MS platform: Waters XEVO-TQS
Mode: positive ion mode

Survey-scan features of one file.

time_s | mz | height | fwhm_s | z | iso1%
771 | 251.826 | 5.2e6 | 16 | - | -
771 | 251.637 | 4.6e6 | 18 | - | -
771 | 252.204 | 4.6e6 | 22 | - | -
771 | 364.436 | 4.5e6 | 116 | - | -
771 | 498.586 | 4.4e6 | 14 | - | -
771 | 498.649 | 4.2e6 | 16 | - | -
771 | 499.405 | 4.1e6 | 16 | - | -
771 | 350.447 | 4.0e6 | 14 | - | -
771 | 228.067 | 3.8e6 | 26 | - | -
771 | 149.098 | 3.4e6 | 14 | - | -
771 | 352.716 | 3.3e6 | 70 | - | -
771 | 242.310 | 3.2e6 | 36 | - | -
771 | 352.590 | 3.2e6 | 24 | - | -
771 | 352.842 | 3.0e6 | 46 | - | -
771 | 132.018 | 3.0e6 | 62 | - | -
771 | 318.814 | 2.1e6 | 12 | - | -
773 | 252.015 | 6.6e6 | 14 | - | -
773 | 252.078 | 6.0e6 | 14 | - | -
773 | 251.763 | 5.9e6 | 12 | - | -
773 | 252.267 | 5.7e6 | 14 | - | -
773 | 364.940 | 5.6e6 | 166 | - | -
773 | 251.700 | 5.1e6 | 16 | - | -
773 | 252.330 | 4.6e6 | 30 | - | -
773 | 148.909 | 3.2e6 | 18 | - | -
773 | 148.783 | 3.1e6 | 16 | - | -
775 | 252.393 | 3.9e6 | 20 | - | -
775 | 227.941 | 3.1e6 | 60 | - | -
777 | 241.049 | 4.8e6 | 52 | - | -
779 | 91.238 | 9.8e6 | 68 | - | -
779 | 409.175 | 9.7e6 | 34 | - | -
779 | 409.238 | 9.5e6 | 40 | - | -
779 | 408.923 | 9.2e6 | 42 | 2 | 79
779 | 409.112 | 8.9e6 | 42 | - | -
779 | 409.301 | 8.8e6 | 42 | - | -
779 | 409.364 | 8.8e6 | 46 | - | -
779 | 325.745 | 8.7e6 | 74 | - | -
779 | 408.860 | 8.6e6 | 38 | - | -
779 | 408.797 | 8.4e6 | 42 | - | -
779 | 408.608 | 7.4e6 | 38 | - | -
779 | 408.671 | 6.7e6 | 56 | - | -
779 | 90.608 | 6.4e6 | 62 | - | -
779 | 409.490 | 5.9e6 | 34 | - | -
779 | 408.545 | 5.5e6 | 30 | - | -
779 | 241.112 | 5.3e6 | 32 | - | -
781 | 90.986 | 8.9e6 | 76 | - | -
781 | 402.370 | 8.1e6 | 68 | - | -
781 | 408.734 | 7.7e6 | 36 | - | -
781 | 90.671 | 7.6e6 | 78 | - | -
781 | 268.589 | 7.4e6 | 90 | - | -
781 | 345.910 | 6.9e6 | 72 | - | -
781 | 374.266 | 6.5e6 | 48 | - | -
781 | 335.072 | 6.4e6 | 62 | 2 | 69
781 | 374.203 | 6.3e6 | 66 | - | -
781 | 373.888 | 6.3e6 | 60 | - | -
781 | 346.603 | 5.6e6 | 78 | - | -
781 | 241.301 | 4.7e6 | 22 | - | -
781 | 241.175 | 4.6e6 | 20 | - | -
781 | 241.364 | 4.6e6 | 38 | - | -
781 | 91.364 | 4.4e6 | 8 | - | -
781 | 370.927 | 3.9e6 | 10 | - | -
781 | 371.179 | 3.6e6 | 10 | - | -
783 | 267.706 | 8.4e6 | 82 | - | -
783 | 402.118 | 8.3e6 | 68 | - | -
783 | 362.861 | 7.9e6 | 66 | 2 | 67
783 | 345.721 | 5.9e6 | 60 | - | -
783 | 362.987 | 5.6e6 | 44 | - | -
783 | 363.491 | 5.3e6 | 46 | - | -
783 | 363.428 | 4.9e6 | 38 | - | -
785 | 267.833 | 9.8e6 | 70 | - | -
785 | 408.986 | 9.5e6 | 36 | - | -
785 | 409.049 | 8.4e6 | 42 | 2 | 60
785 | 346.477 | 8.3e6 | 72 | - | -
785 | 389.452 | 7.8e6 | 44 | - | -
785 | 389.263 | 7.4e6 | 40 | - | -
785 | 389.326 | 7.3e6 | 46 | - | -
785 | 389.389 | 6.8e6 | 48 | - | -
785 | 389.515 | 6.5e6 | 34 | - | -
785 | 374.077 | 6.3e6 | 50 | - | -
785 | 374.518 | 5.9e6 | 36 | - | -
785 | 430.095 | 5.8e6 | 72 | - | -
787 | 325.808 | 9.6e6 | 74 | - | -
787 | 334.819 | 9.3e6 | 74 | - | -
787 | 268.526 | 9.0e6 | 86 | - | -
787 | 401.929 | 6.8e6 | 68 | - | -
787 | 374.014 | 6.2e6 | 54 | - | -
787 | 430.536 | 5.9e6 | 58 | - | -
787 | 347.864 | 5.9e6 | 56 | - | -
787 | 373.951 | 5.8e6 | 50 | - | -
787 | 241.238 | 5.5e6 | 58 | - | -
787 | 500.098 | 5.2e6 | 10 | - | -
787 | 347.800 | 5.1e6 | 56 | - | -
787 | 367.209 | 4.7e6 | 20 | - | -
787 | 240.860 | 3.8e6 | 16 | - | -
789 | 402.433 | 9.7e6 | 62 | - | -
789 | 362.798 | 8.1e6 | 74 | - | -
789 | 334.882 | 7.9e6 | 68 | - | -
789 | 362.924 | 7.7e6 | 64 | - | -
789 | 363.554 | 6.4e6 | 20 | - | -
789 | 240.671 | 6.0e6 | 60 | - | -
789 | 346.666 | 4.5e6 | 42 | - | -
791 | 91.049 | 9.1e6 | 72 | - | -
791 | 402.244 | 8.7e6 | 70 | - | -
791 | 401.992 | 8.1e6 | 68 | - | -
791 | 402.055 | 7.8e6 | 62 | - | -
791 | 347.674 | 5.3e6 | 24 | - | -
791 | 373.699 | 4.8e6 | 22 | - | -
793 | 267.769 | 8.5e6 | 74 | - | -
793 | 402.559 | 6.9e6 | 78 | - | -
793 | 499.909 | 4.2e6 | 10 | - | -
795 | 346.225 | 8.4e6 | 70 | - | -
795 | 346.036 | 8.0e6 | 72 | - | -
795 | 402.181 | 7.6e6 | 68 | - | -
795 | 430.347 | 6.7e6 | 68 | - | -
795 | 335.135 | 6.5e6 | 70 | - | -
795 | 430.032 | 6.5e6 | 78 | - | -
795 | 430.284 | 6.4e6 | 62 | - | -
795 | 374.392 | 5.7e6 | 58 | - | -
795 | 347.989 | 5.7e6 | 68 | - | -
795 | 429.843 | 5.7e6 | 60 | - | -
795 | 401.740 | 5.1e6 | 38 | - | -
795 | 347.737 | 4.5e6 | 48 | - | -
795 | 351.203 | 4.5e6 | 24 | - | -
797 | 429.969 | 7.3e6 | 70 | 2 | 83
797 | 430.158 | 6.6e6 | 76 | 2 | 66
797 | 374.140 | 6.4e6 | 54 | - | -
797 | 345.784 | 6.0e6 | 64 | - | -
797 | 347.927 | 6.0e6 | 60 | - | -
797 | 430.410 | 5.9e6 | 66 | - | -
797 | 363.050 | 5.6e6 | 46 | - | -
797 | 374.455 | 5.5e6 | 48 | - | -
797 | 90.545 | 5.2e6 | 28 | - | -
797 | 325.682 | 4.5e6 | 26 | - | -
797 | 240.797 | 4.3e6 | 24 | - | -
799 | 402.496 | 8.2e6 | 54 | - | -
799 | 402.307 | 8.0e6 | 66 | - | -
799 | 90.734 | 7.8e6 | 74 | - | -
799 | 348.305 | 6.2e6 | 68 | - | -
799 | 363.302 | 5.7e6 | 28 | - | -
799 | 402.622 | 5.3e6 | 64 | - | -
799 | 368.406 | 5.0e6 | 14 | - | -
801 | 335.198 | 6.4e6 | 62 | - | -
801 | 348.494 | 6.4e6 | 60 | - | -
801 | 374.329 | 6.3e6 | 58 | - | -
801 | 429.906 | 6.2e6 | 74 | - | -
801 | 373.762 | 4.8e6 | 34 | - | -
803 | 91.112 | 9.5e6 | 72 | - | -
803 | 306.336 | 8.9e6 | 80 | - | -
803 | 306.399 | 8.6e6 | 78 | - | -
803 | 335.450 | 6.6e6 | 54 | - | -
803 | 335.008 | 6.5e6 | 60 | - | -
803 | 430.221 | 6.4e6 | 62 | - | -
803 | 334.945 | 5.9e6 | 74 | - | -
803 | 348.053 | 5.7e6 | 60 | - | -
803 | 335.387 | 5.7e6 | 66 | - | -
803 | 430.599 | 4.9e6 | 52 | - | -
803 | 374.581 | 4.9e6 | 38 | - | -
805 | 90.923 | 9.3e6 | 70 | - | -
805 | 305.895 | 9.3e6 | 84 | - | -
805 | 346.288 | 8.2e6 | 76 | - | -
805 | 348.242 | 6.6e6 | 66 | - | -
805 | 363.239 | 5.8e6 | 50 | - | -
805 | 373.825 | 5.7e6 | 34 | - | -
805 | 348.116 | 5.5e6 | 78 | - | -
805 | 348.431 | 5.3e6 | 54 | - | -
805 | 335.513 | 5.3e6 | 56 | - | -
807 | 346.414 | 8.3e6 | 70 | - | -
807 | 305.958 | 7.7e6 | 94 | - | -
807 | 306.462 | 7.4e6 | 78 | - | -
807 | 91.301 | 6.9e6 | 62 | - | -
807 | 335.324 | 6.2e6 | 62 | - | -
807 | 348.368 | 5.9e6 | 58 | - | -
809 | 346.162 | 8.6e6 | 76 | - | -
809 | 305.832 | 8.5e6 | 84 | - | -
809 | 346.351 | 8.2e6 | 76 | - | -
809 | 90.797 | 8.0e6 | 72 | - | -
809 | 345.973 | 7.2e6 | 74 | - | -
809 | 346.540 | 6.7e6 | 68 | - | -
809 | 348.179 | 6.6e6 | 68 | - | -
809 | 348.557 | 4.9e6 | 58 | - | -
809 | 240.860 | 4.1e6 | 14 | - | -
811 | 346.099 | 7.7e6 | 74 | - | -
811 | 345.847 | 6.8e6 | 56 | - | -
811 | 429.780 | 5.6e6 | 52 | - | -
811 | 268.652 | 4.9e6 | 78 | - | -
813 | 91.175 | 9.8e6 | 66 | - | -
813 | 240.923 | 5.5e6 | 46 | - | -
813 | 402.685 | 4.6e6 | 50 | - | -
815 | 401.866 | 6.8e6 | 66 | - | -
815 | 306.525 | 6.6e6 | 74 | - | -
815 | 401.803 | 6.2e6 | 52 | - | -
815 | 306.588 | 4.9e6 | 16 | - | -
817 | 306.273 | 7.8e6 | 84 | - | -
817 | 306.021 | 7.6e6 | 78 | - | -
817 | 306.210 | 7.6e6 | 82 | - | -
817 | 241.427 | 4.7e6 | 26 | - | -
817 | 268.715 | 4.1e6 | 16 | - | -
819 | 90.860 | 9.0e6 | 72 | - | -
821 | 306.147 | 7.7e6 | 106 | - | -
829 | 149.224 | 3.8e6 | 20 | - | -
833 | 429.402 | 5.2e6 | 68 | - | -
